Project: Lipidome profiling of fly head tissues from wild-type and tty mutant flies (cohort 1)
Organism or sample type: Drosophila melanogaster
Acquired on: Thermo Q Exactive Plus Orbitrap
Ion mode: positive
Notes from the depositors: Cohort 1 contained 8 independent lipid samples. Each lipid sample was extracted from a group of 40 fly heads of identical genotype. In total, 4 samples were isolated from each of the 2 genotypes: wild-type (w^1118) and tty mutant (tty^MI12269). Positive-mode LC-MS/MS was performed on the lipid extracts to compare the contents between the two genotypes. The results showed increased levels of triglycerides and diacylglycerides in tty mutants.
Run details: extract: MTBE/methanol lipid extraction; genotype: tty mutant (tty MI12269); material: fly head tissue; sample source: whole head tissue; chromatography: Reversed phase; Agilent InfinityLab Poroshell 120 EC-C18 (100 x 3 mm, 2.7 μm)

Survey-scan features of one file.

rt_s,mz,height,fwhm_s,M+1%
878,654.557,1.3e5,7,-
878,597.488,9.7e4,21,-
878,609.546,9.5e4,9,-
878,708.650,9.2e4,12,-
878,995.824,7.7e4,9,-
878,640.624,7.6e4,5,-
878,711.633,7.0e4,18,-
878,777.621,6.8e4,11,-
878,322.186,6.2e4,34,-
878,641.581,6.2e4,5,-
878,818.664,6.1e4,8,-
878,692.655,5.9e4,7,-
878,851.717,5.3e4,11,-
878,848.291,8.1e4,11,-
878,797.670,8.0e4,25,-
878,711.597,6.5e4,11,-
878,537.536,5.4e4,8,-
878,325.195,5.2e4,8,-
879,763.630,7.1e4,10,-
879,665.555,6.9e4,11,-
879,561.917,5.5e4,13,-
880,680.703,1.3e5,11,-
880,534.324,5.6e4,9,-
880,710.594,1.7e5,9,-
881,573.488,5.7e5,17,50
881,980.279,4.2e5,10,87
881,798.682,3.1e5,17,65
881,475.415,3.1e5,10,32
881,740.640,2.9e5,15,51
881,482.530,2.8e5,9,35
881,430.888,2.8e5,62,-
881,652.588,2.8e5,16,51
881,576.535,2.6e5,10,33
881,736.613,2.3e5,13,-
881,460.363,2.0e5,69,-
881,679.570,1.8e5,11,-
881,822.682,1.5e5,12,58
881,622.614,1.4e5,9,-
881,776.616,1.4e5,10,-
881,796.666,1.4e5,25,-
881,664.588,1.3e5,12,45
881,419.352,1.3e5,10,-
881,846.292,1.3e5,8,-
881,994.820,1.2e5,7,-
881,847.293,1.2e5,7,-
881,772.667,1.2e5,17,59
881,802.633,1.1e5,10,71
881,467.373,9.0e4,24,-
881,848.698,8.9e4,12,-
881,395.331,8.6e4,9,-
881,876.729,8.1e4,10,-
881,610.614,7.2e4,11,-
881,468.514,6.7e4,15,-
881,423.456,6.3e4,12,-
881,598.492,6.1e4,8,-
881,688.490,6.0e4,5,-
881,449.912,5.7e4,15,-
881,836.698,5.5e4,9,-
881,432.885,1.8e5,61,-
881,370.201,1.7e5,59,-
881,787.641,1.2e5,12,-
882,463.487,9.0e4,19,-
882,1061.644,7.0e4,12,-
882,623.581,5.6e4,6,-
883,786.638,2.3e5,11,-
883,1060.640,7.8e4,9,-
884,792.671,3.4e5,17,53
884,678.567,3.3e5,13,-
884,747.611,1.1e5,9,-
884,996.836,9.6e4,5,-
884,363.228,8.5e4,20,-
884,331.284,7.6e4,74,-
885,778.656,3.6e5,12,55
885,767.659,2.6e5,15,-
885,734.472,1.6e5,9,56
885,616.579,1.3e5,9,-
885,728.641,1.2e5,9,49
885,684.651,7.2e4,10,-
885,553.459,6.7e4,10,-
885,726.567,6.7e4,9,-
885,726.603,6.0e4,9,-
885,694.562,5.6e4,8,-
885,819.691,5.3e4,11,-
885,536.166,5.3e4,18,-
886,810.682,2.0e5,14,59
886,746.607,1.5e5,11,-
886,605.551,1.5e5,13,45
886,766.656,5.6e5,13,-
886,529.462,3.8e5,11,40
886,579.535,3.0e5,10,44
886,599.654,1.3e5,11,-
886,786.672,1.3e5,11,-
886,622.577,1.2e5,11,-
886,828.649,1.1e5,9,52
886,698.594,1.1e5,12,38
886,668.620,9.6e4,10,-
886,619.528,8.3e4,8,-
886,718.561,8.3e4,9,-
886,824.735,6.8e4,21,-
886,623.617,6.1e4,9,-
